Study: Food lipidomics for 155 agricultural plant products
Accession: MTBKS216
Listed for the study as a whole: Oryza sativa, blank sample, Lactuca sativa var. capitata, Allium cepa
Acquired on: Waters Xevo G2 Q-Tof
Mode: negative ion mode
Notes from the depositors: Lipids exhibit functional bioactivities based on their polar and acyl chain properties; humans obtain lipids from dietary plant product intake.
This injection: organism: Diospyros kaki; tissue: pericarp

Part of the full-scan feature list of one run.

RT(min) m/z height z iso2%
0.09 180.844 5.3e2 - -
0.10 178.845 1.2e3 - -
0.17 100.934 5.5e2 - -
0.22 377.089 4.9e3 - -
0.22 178.843 2.8e3 - -
0.22 210.951 5.3e2 - -
0.23 404.109 4.3e3 - -
0.23 577.136 1.9e3 - -
0.23 683.233 6.2e2 - -
0.25 341.111 1.7e4 1 -
0.25 179.057 7.0e3 - -
0.25 113.025 5.6e3 - -
0.25 101.024 4.0e3 - -
0.25 161.047 2.1e3 - -
0.25 158.975 1.2e3 - -
0.25 387.117 1.2e3 - -
0.25 131.035 1.1e3 - -
0.25 461.135 9.5e2 - -
0.25 115.006 8.4e2 - -
0.25 217.033 7.9e2 - -
0.25 593.139 5.2e2 - -
0.28 173.010 2.9e4 - -
0.28 289.074 2.7e4 - -
0.28 463.091 2.1e4 1 8
0.28 447.096 2.0e4 - -
0.28 142.999 1.9e4 - -
0.28 112.989 8.1e3 - -
0.28 367.109 8.0e3 - -
0.28 129.020 4.6e3 - -
0.28 461.076 2.3e3 - -
0.28 100.933 1.5e3 - -
0.28 111.008 1.3e3 - -
0.28 125.023 6.0e2 - -
0.28 303.052 5.5e2 - -
0.34 176.844 1.6e3 - -
0.38 219.849 5.5e2 - -
0.40 132.867 6.0e2 - -
0.40 182.921 6.7e2 - -
0.41 146.939 1.1e3 - -
0.41 190.931 1.0e3 - -
0.41 178.978 6.4e2 - -
0.42 180.924 9.8e2 - -
0.42 206.975 6.6e2 - -
0.42 102.949 5.8e2 - -
0.44 178.843 1.3e3 - -
0.45 501.322 6.2e2 1 -
0.48 176.844 9.4e2 - -
0.50 501.324 9.0e2 1 -
0.51 210.949 5.6e2 - -
0.53 176.846 7.0e2 - -
0.54 221.843 9.2e2 - -
0.59 501.324 7.3e2 - -
0.59 485.328 7.0e2 - -
0.59 219.846 1.0e3 - -
0.60 219.849 5.9e2 - -
0.61 503.340 2.8e3 1 -
0.65 221.839 7.2e2 - -
0.67 180.841 7.9e2 - -
0.68 219.849 7.8e2 - -
0.68 221.846 5.4e2 - -
0.69 487.344 1.6e3 - -
0.69 221.840 5.3e2 - -
0.75 485.327 8.6e2 1 -
0.78 221.846 6.2e2 - -
0.79 502.326 9.5e2 - -
0.81 100.933 7.6e2 - -
0.82 485.332 1.1e3 - -
0.83 210.951 5.8e2 - -
0.85 221.845 6.1e2 - -
0.85 100.932 5.6e2 - -
0.86 501.323 1.4e3 1 12
0.88 471.352 7.1e2 - -
0.90 488.338 1.0e3 - -
0.90 501.329 9.5e2 - -
0.93 487.343 4.4e3 - -
0.93 197.813 5.3e2 - -
0.94 471.348 9.4e2 - -
0.94 180.841 8.5e2 - -
0.99 100.934 8.6e2 1 -
1.00 487.345 1.1e4 1 6
1.00 109.040 5.5e2 - -
1.02 219.846 8.4e2 - -
1.03 533.348 5.6e2 - -
1.14 221.844 6.4e2 - -
1.17 219.846 1.1e3 - -
1.18 649.383 9.1e2 - -
1.20 221.841 7.1e2 - -
1.24 650.383 5.7e2 1 -
1.25 649.375 1.2e3 - -
1.25 634.375 7.2e2 - -
1.27 221.842 8.2e2 - -
1.28 487.339 8.1e2 - -
1.29 487.347 1.0e3 - -
1.29 221.846 6.0e2 - -
1.29 471.345 6.7e2 - -
1.30 649.385 7.0e2 - -
1.32 197.809 6.7e2 - -
1.33 219.846 9.1e2 - -
1.37 180.839 8.0e2 - -
1.37 221.844 7.9e2 - -
